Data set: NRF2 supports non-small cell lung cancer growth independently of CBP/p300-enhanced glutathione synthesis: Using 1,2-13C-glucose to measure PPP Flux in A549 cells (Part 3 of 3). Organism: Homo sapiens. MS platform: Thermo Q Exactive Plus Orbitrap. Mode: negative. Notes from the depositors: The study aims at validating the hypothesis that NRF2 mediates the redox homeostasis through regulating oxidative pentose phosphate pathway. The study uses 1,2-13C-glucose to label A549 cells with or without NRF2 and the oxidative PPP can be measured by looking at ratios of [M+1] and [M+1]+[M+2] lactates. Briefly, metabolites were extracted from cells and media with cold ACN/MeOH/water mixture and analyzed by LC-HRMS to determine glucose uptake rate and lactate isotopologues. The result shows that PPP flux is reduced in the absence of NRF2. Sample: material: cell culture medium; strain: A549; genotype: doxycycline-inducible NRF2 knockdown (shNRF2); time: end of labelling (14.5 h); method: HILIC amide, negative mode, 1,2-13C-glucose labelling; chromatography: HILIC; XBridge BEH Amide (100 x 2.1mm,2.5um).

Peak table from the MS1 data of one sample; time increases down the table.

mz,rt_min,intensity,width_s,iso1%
181.071,2.61,2.0e5,4,-
125.899,2.61,9.8e4,3,-
248.846,2.62,3.1e5,5,-
121.049,2.62,8.6e4,3,-
61.019,2.63,1.7e5,2,-
146.907,2.63,1.6e5,5,-
267.233,2.63,7.7e4,1,-
131.070,2.64,9.6e4,9,-
136.059,2.64,4.8e5,3,-
300.181,2.64,2.7e5,3,24
133.049,2.64,1.1e5,3,-
310.902,2.64,7.3e4,10,-
125.899,2.65,1.1e5,3,-
103.030,2.66,8.2e4,6,-
135.970,2.66,7.2e5,2,-
249.100,2.66,2.9e5,8,-
248.952,2.67,8.2e4,7,-
130.991,2.67,1.0e6,4,-
134.864,2.67,9.5e4,2,-
146.907,2.68,1.8e5,2,-
101.023,2.68,6.8e5,6,-
215.067,2.68,7.6e5,8,12
325.089,2.69,6.0e5,6,17
300.067,2.69,8.4e4,7,-
119.016,2.70,1.1e6,11,-
151.025,2.70,7.2e5,3,7
171.077,2.70,1.4e5,8,-
103.039,2.70,2.9e5,3,-
298.070,2.70,2.4e5,6,-
248.994,2.70,8.3e4,13,-
125.899,2.71,1.1e5,3,-
214.021,2.71,1.1e5,3,-
60.031,2.71,1.6e5,5,-
189.040,2.73,1.1e5,3,-
122.035,2.73,7.9e4,31,-
159.102,2.74,7.1e4,5,-
172.097,2.75,2.0e5,3,-
125.899,2.75,1.1e5,3,-
91.029,2.75,6.8e5,7,-
248.845,2.75,2.7e5,4,-
211.931,2.75,7.1e4,10,-
128.009,2.75,7.1e4,17,-
130.991,2.77,8.5e5,3,-
135.970,2.77,6.9e5,4,-
225.113,2.78,3.8e5,4,17
249.102,2.78,2.3e5,2,-
125.899,2.78,1.2e5,2,-
165.021,2.78,1.1e5,6,-
100.932,2.78,3.1e5,3,-
188.971,2.78,3.0e5,3,-
144.922,2.78,1.1e5,3,-
103.039,2.79,2.8e5,3,-
187.009,2.79,1.3e5,4,-
202.987,2.79,1.1e6,7,-
140.985,2.79,6.1e5,4,-
105.018,2.79,1.3e5,3,-
95.975,2.79,8.7e4,3,-
62.003,2.80,1.9e5,5,-
248.842,2.80,1.4e5,2,-
125.899,2.81,1.1e5,5,-
134.063,2.81,3.5e5,1,-
132.056,2.83,1.0e6,2,-
133.060,2.83,7.9e5,2,-
134.063,2.83,6.5e5,2,-
130.050,2.83,2.6e5,2,16
88.039,2.83,2.0e5,2,-
220.045,2.83,1.1e5,2,-
90.046,2.83,1.1e5,2,-
309.033,2.83,8.4e4,2,-
327.086,2.83,1.2e5,56,-
217.070,2.83,8.1e4,3,-
188.981,2.85,7.0e4,2,-
135.970,2.85,7.0e5,17,-
115.020,2.85,7.6e4,2,-
114.935,2.86,4.5e5,48,-
171.026,2.86,3.5e5,18,-
187.041,2.86,1.6e5,6,-
173.953,2.86,1.1e5,15,-
262.989,2.86,1.2e5,13,-
248.846,2.87,2.8e5,15,-
203.044,2.87,2.1e5,10,-
99.007,2.87,1.3e5,13,-
146.982,2.87,8.7e4,4,-
144.029,2.87,2.1e5,13,-
205.051,2.87,7.4e4,11,-
189.048,2.88,1.8e5,7,-
129.029,2.88,1.5e5,13,-
174.001,2.89,2.1e5,14,-
201.037,2.89,2.0e5,8,-
247.013,2.89,1.8e5,12,-
93.034,2.89,9.1e4,8,-
142.040,2.89,8.7e4,3,-
171.946,2.89,2.2e5,16,-
249.097,2.89,1.8e5,2,-
129.018,2.90,7.8e4,13,-
185.011,2.91,7.5e4,10,-
173.033,2.91,2.0e5,15,-
125.899,2.91,1.5e5,2,-
176.008,2.91,1.2e5,13,-
169.086,2.91,7.2e4,14,-
